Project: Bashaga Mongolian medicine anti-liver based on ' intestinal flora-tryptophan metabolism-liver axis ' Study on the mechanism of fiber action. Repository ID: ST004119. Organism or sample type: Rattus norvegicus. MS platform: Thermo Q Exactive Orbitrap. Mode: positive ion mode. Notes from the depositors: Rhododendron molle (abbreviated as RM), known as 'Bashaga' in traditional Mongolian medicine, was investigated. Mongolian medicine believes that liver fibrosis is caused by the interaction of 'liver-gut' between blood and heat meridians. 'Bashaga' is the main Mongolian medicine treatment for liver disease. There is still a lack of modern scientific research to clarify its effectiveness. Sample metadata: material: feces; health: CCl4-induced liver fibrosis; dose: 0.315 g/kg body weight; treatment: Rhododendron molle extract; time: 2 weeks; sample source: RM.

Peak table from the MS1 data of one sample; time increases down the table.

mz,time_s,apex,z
435.324,382,4.4e5,-
600.394,382,3.3e5,-
307.227,382,3.0e5,-
343.263,384,2.5e6,-
469.331,384,1.7e6,1
427.354,384,1.1e6,-
449.335,384,9.4e5,-
358.295,384,7.6e5,-
598.337,384,6.5e5,1
468.308,384,5.3e5,-
370.295,384,4.6e5,-
185.132,384,2.5e5,-
475.305,384,1.9e5,-
191.107,384,1.9e5,-
888.520,386,2.5e6,-
298.310,386,2.2e6,-
582.342,386,2.2e6,1
427.321,386,1.7e6,1
454.292,386,1.5e6,1
346.331,386,1.5e6,1
408.311,386,1.5e6,-
429.240,386,1.3e6,-
575.489,386,9.6e5,1
327.268,386,8.1e5,-
486.230,386,7.8e5,-
145.101,386,7.3e5,-
192.065,386,6.5e5,-
604.324,386,6.3e5,-
528.317,386,4.5e5,-
505.411,386,4.0e5,-
573.317,386,3.0e5,-
289.180,386,2.6e5,-
440.360,386,1.9e5,-
452.421,388,1.6e6,1
146.060,388,1.0e6,-
616.426,388,8.7e5,1
305.211,388,7.3e5,-
150.055,388,4.2e5,-
665.459,388,3.8e5,-
112.520,388,1.8e5,-
427.284,388,1.8e5,-
330.336,391,1.7e6,1
162.055,391,8.6e5,-
208.060,391,7.3e5,-
389.316,391,5.0e5,-
620.319,391,4.6e5,1
580.326,391,4.2e5,-
190.050,391,2.8e5,-
479.236,391,1.8e5,-
437.193,393,1.9e6,1
390.321,393,1.5e6,-
432.238,393,1.1e6,-
460.269,393,9.9e5,-
119.086,393,8.2e5,-
457.254,393,6.0e5,-
110.522,393,4.9e5,-
410.266,393,4.7e5,-
353.352,393,4.6e5,-
320.295,393,4.2e5,-
401.305,393,2.9e5,-
347.222,393,2.7e5,-
518.324,393,2.4e5,-
533.292,393,2.3e5,-
337.235,395,2.6e6,1
499.340,395,7.7e5,-
323.258,395,3.3e5,-
424.342,397,1.1e6,-
389.268,399,1.7e6,1
111.039,399,1.7e6,-
448.324,399,1.2e6,-
445.304,399,1.0e6,1
630.405,399,1.0e6,1
268.300,399,6.7e5,-
411.289,399,5.7e5,-
411.250,399,5.1e5,-
301.237,399,4.5e5,-
272.240,399,4.0e5,-
281.295,399,3.4e5,-
403.248,399,3.2e5,-
251.200,399,3.2e5,-
269.211,399,2.6e5,-
505.352,399,2.3e5,-
409.310,401,1.3e6,1
295.190,401,1.1e6,-
219.138,401,1.0e6,-
335.219,401,9.4e5,-
399.326,401,9.3e5,-
449.327,401,8.0e5,-
482.363,401,5.5e5,-
417.336,401,5.2e5,-
207.138,401,4.8e5,-
242.284,401,4.5e5,-
599.392,401,4.3e5,-
227.179,401,3.8e5,-
287.200,401,3.1e5,-
296.230,401,3.0e5,-
407.295,401,2.9e5,-
396.334,401,2.8e5,-
201.976,401,2.7e5,-
315.232,401,2.6e5,-
345.243,401,2.5e5,-
488.373,401,2.3e5,-
414.308,401,2.2e5,-
278.219,401,2.1e5,-
171.117,401,2.1e5,-
426.308,401,1.8e5,-
405.311,404,1.4e6,1
445.278,404,6.3e5,-
207.174,404,3.8e5,-
774.411,404,2.9e5,-
387.252,404,2.4e5,-
385.310,404,2.3e5,-
303.232,404,1.9e5,-
300.290,406,1.4e6,-
461.364,406,1.4e6,1
542.317,406,1.0e6,1
462.259,406,9.3e5,1
399.289,406,7.2e5,-
422.266,406,7.0e5,1
358.331,406,6.1e5,-
325.273,406,4.9e5,-
612.322,406,3.3e5,-
267.232,406,3.0e5,-
225.148,406,2.8e5,-
326.305,406,1.9e5,-
338.342,406,1.9e5,-
407.331,408,2.5e6,1
413.341,408,2.2e6,1
385.343,408,2.1e6,1
367.299,408,2.0e6,1
247.169,408,1.7e6,1
233.153,408,1.6e6,-
187.148,408,1.3e6,-
395.331,408,1.1e6,-
377.320,408,1.1e6,1
251.164,408,1.1e6,-
665.459,408,1.1e6,-
173.133,408,9.8e5,-
452.277,408,8.7e5,1
408.311,408,6.1e5,-
231.138,408,5.7e5,-
235.133,408,5.3e5,-
341.247,408,4.4e5,-
185.133,408,3.7e5,-
131.086,408,3.2e5,-
259.169,408,3.2e5,-
359.258,408,3.0e5,-
456.354,408,3.0e5,-
412.328,408,2.9e5,-
205.122,408,2.8e5,-
700.410,408,2.7e5,-
493.314,408,2.4e5,-
261.185,408,2.3e5,-
231.211,408,2.3e5,-
190.167,408,2.2e5,-
273.185,408,2.2e5,-
307.263,408,2.0e5,-
518.353,408,2.0e5,-
135.081,410,1.2e6,-
105.034,410,8.0e5,-
495.308,410,7.6e5,-
494.324,410,6.6e5,1
463.341,410,4.5e5,-
327.253,410,2.8e5,-
181.065,410,2.8e5,-
290.177,410,2.7e5,-
586.337,410,2.1e5,-
433.295,410,2.0e5,-
401.342,412,7.9e5,1
122.547,412,6.8e5,-
346.310,412,4.2e5,-
146.980,412,3.8e5,-
353.247,412,3.8e5,-
468.259,412,3.7e5,-
473.289,412,2.7e5,-
336.222,412,2.6e5,-
112.520,412,2.6e5,-
529.350,412,2.3e5,-
415.284,412,1.9e5,-
326.378,414,1.8e6,1
249.185,414,1.1e6,-
444.368,414,1.0e6,-
516.441,414,8.3e5,-
411.289,414,7.1e5,-
311.698,414,6.2e5,2
419.352,414,4.6e5,-
231.174,414,4.5e5,-
514.318,414,4.3e5,-
457.295,414,2.8e5,-
489.357,414,2.5e5,-
631.358,414,2.5e5,-
320.684,414,2.4e5,-
429.373,414,2.1e5,-
478.293,417,1.0e6,-
230.063,417,9.2e5,-
268.300,417,3.7e5,-
599.391,417,3.4e5,-
118.123,417,2.6e5,-
300.326,419,1.8e6,1
493.281,419,1.4e6,-
